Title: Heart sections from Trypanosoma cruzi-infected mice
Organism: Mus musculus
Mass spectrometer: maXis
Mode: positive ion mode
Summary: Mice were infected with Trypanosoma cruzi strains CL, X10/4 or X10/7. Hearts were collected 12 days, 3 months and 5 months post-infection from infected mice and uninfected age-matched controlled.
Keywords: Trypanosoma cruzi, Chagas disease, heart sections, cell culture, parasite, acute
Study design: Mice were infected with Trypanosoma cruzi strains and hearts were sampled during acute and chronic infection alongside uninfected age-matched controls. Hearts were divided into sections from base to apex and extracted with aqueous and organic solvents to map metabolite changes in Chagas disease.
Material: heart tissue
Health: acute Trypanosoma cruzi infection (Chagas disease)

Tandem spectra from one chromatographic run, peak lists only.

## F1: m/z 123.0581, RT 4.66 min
123.058 999
80.053 856
96.047 135
78.035 40

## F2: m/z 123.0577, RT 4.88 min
123.058 999
80.052 573
96.045 94
81.057 72
83.062 19
106.024 19
78.037 18

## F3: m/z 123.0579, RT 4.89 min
123.058 999
80.052 677
96.047 215
78.034 37

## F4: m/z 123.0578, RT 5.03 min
123.057 999
80.052 558
96.049 162
106.031 45
81.056 34
107.040 30
79.046 20
83.062 19

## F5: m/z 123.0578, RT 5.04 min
123.058 999
80.052 690
96.049 83
78.038 42

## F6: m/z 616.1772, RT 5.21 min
498.149 999
557.163 718
616.179 608
497.142 352
499.151 352
483.129 176
558.165 169
496.153 102
87.046 76
484.133 70
614.182 63
555.163 52
500.160 49
482.118 46
86.097 42
99.080 36
563.378 36
469.113 35
559.167 35
495.126 34
95.088 31
353.230 31
471.130 31

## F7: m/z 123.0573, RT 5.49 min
123.057 999
80.052 370
96.045 70
107.065 31
78.036 27
106.028 24
95.062 16
83.073 14
116.974 12
83.060 11

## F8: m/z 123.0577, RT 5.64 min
123.058 999
80.052 682
96.049 113
105.046 29
78.037 29
81.051 28

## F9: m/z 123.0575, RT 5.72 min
123.058 999
80.052 581
96.045 147
83.062 63
106.031 56
81.055 25
105.072 24
105.048 23

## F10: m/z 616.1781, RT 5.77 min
557.164 999
498.148 745
616.177 509
558.166 425
499.158 357
497.145 306
483.130 151
555.168 96
484.131 93
559.173 81
604.368 78
87.044 74
86.101 46
556.169 42
542.171 39
282.299 38
482.122 38
500.159 38
480.013 36
501.121 34
498.093 34
554.046 33

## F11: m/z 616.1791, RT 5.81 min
498.151 999
557.165 643
616.178 500
499.151 402
497.144 265
558.167 213
496.149 143
483.136 95
87.045 85
556.183 61
484.132 61
495.147 46
555.170 45
469.112 43
109.103 42
479.183 40
542.081 40
614.168 40
559.164 39
500.172 39
93.070 33
561.189 33
250.095 31
194.989 30

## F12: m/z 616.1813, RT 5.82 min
498.153 999
557.165 671
616.182 518
497.143 423
558.171 362
499.152 168
484.145 107
555.169 98
483.127 93
614.166 75
496.152 65
559.173 65
500.168 61
87.047 53
472.142 50
495.147 43
556.180 41
557.112 40
451.423 38
89.062 37
497.213 37
473.274 36
243.999 35
97.002 34
471.127 34
141.073 32
542.135 32
184.071 31
248.243 31
371.743 31
484.666 31

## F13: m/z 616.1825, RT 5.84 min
616.182 999
498.153 864
557.165 719
499.156 412
497.148 218
558.165 210
496.159 98
484.136 92
483.124 90
556.176 79
573.376 72
495.147 61
559.175 59
373.296 56
556.107 48
86.103 45
486.059 44
123.085 42
227.046 40
614.412 40
369.294 39
521.320 39
500.162 38
158.114 37
543.159 36
468.130 35
555.156 35
373.233 34
134.020 32
527.116 32
502.314 31
510.116 31
581.451 31
322.207 30
549.366 30
482.117 29

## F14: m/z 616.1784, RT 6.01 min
498.152 999
616.179 882
557.168 757
497.144 473
499.155 378
558.172 263
483.133 198
614.184 82
482.120 81
496.157 81
484.142 77
555.175 77
469.095 63
87.046 51
471.129 50
556.175 46
468.106 40
200.981 35
310.326 33
511.144 32

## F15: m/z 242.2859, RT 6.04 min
242.287 999
155.003 135
150.103 121
93.045 114
223.081 108
119.957 101
196.060 101
129.028 91
180.127 91
205.124 91
86.888 87
118.071 81
204.141 81
132.105 77
169.101 54

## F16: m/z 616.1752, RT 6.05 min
498.148 999
616.180 959
557.162 722
497.146 310
499.151 273
558.167 239
483.125 187
496.151 126
484.136 97
614.185 87
498.099 73
559.156 55
559.288 52
555.176 43
495.144 41
528.118 40
184.074 38
471.126 38
500.159 38
454.074 37
448.443 36
614.404 35
557.075 34
482.124 34
355.056 33
469.113 33

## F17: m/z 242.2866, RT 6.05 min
242.289 999
113.020 200
225.146 133
173.062 123
146.033 96
138.953 80
85.104 77
129.050 75
187.099 72
86.097 67
224.996 61
82.057 59
222.947 56

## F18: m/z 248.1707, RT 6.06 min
124.089 999
107.064 231
165.114 202
83.064 113
148.089 111
149.091 100
125.073 73
189.117 69
166.118 63
206.141 60
147.050 46

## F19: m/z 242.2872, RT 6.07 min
242.285 999
99.062 136
124.086 99
118.059 95
196.088 95
214.107 71
225.122 51

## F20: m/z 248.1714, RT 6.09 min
124.088 999
107.067 155
165.111 124
83.065 63
230.142 60
148.089 57
93.952 54
109.079 53
125.091 44
139.128 41
85.049 38
190.155 30

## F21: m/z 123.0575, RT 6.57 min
123.057 999
80.052 873
96.045 122
106.031 79
79.046 29
81.054 27

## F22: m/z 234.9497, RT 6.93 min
90.950 999
113.968 564
182.107 472
131.978 370
100.949 301
148.946 199
199.931 185
132.958 171
136.956 171
135.032 157
194.925 148
152.986 143
204.955 143
134.979 125
149.043 125
170.917 116
194.972 106
195.915 97
136.063 92
153.094 83
101.015 65
